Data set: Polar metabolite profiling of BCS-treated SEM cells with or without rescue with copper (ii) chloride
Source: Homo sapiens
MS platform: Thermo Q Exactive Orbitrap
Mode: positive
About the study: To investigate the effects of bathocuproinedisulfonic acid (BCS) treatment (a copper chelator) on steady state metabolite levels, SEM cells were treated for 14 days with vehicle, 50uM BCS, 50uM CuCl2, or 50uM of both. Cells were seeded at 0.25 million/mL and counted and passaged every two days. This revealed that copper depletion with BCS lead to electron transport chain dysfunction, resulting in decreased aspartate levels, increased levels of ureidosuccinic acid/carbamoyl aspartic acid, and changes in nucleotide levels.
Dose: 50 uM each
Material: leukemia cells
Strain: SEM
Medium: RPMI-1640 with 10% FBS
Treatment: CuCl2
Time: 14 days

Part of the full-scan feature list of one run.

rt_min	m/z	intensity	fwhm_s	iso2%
3.78	298.126	6.3e4	16	-
3.80	445.176	1.6e5	185	-
3.80	243.097	1.2e5	75	-
3.80	419.111	1.1e5	57	-
3.80	362.156	1.1e5	123	-
3.80	115.095	1.0e5	23	-
3.80	117.070	1.0e5	38	-
3.80	172.097	7.7e4	10	-
3.83	442.911	1.7e5	37	-
3.83	345.080	1.3e5	22	-
3.83	327.077	9.0e4	45	-
3.83	256.038	8.0e4	26	-
3.83	328.010	6.8e4	9	-
3.85	186.124	7.7e4	19	-
3.85	90.547	7.0e4	15	-
3.85	548.228	6.1e4	13	-
3.85	213.093	6.0e4	16	-
3.87	428.950	2.8e5	28	-
3.87	445.926	2.4e5	35	-
3.87	286.097	1.0e5	144	-
3.87	272.185	7.0e4	16	-
3.90	446.018	4.5e5	74	-
3.90	267.084	1.7e5	104	-
3.90	154.044	1.4e5	108	-
3.90	212.055	1.1e5	23	-
3.90	870.940	1.1e5	10	-
3.90	217.028	9.4e4	12	-
3.90	172.169	7.9e4	12	-
3.90	184.060	6.5e4	17	-
3.90	254.121	6.1e4	17	-
3.92	231.097	5.9e5	31	-
3.92	113.023	1.0e5	12	-
3.92	441.445	9.7e4	7	-
3.92	142.050	6.8e4	10	-
3.92	382.980	6.2e4	9	-
3.95	445.935	4.5e5	69	-
3.95	237.039	2.9e5	12	-
3.95	111.493	2.5e5	85	-
3.95	272.076	2.1e5	13	-
3.95	215.055	1.7e5	17	-
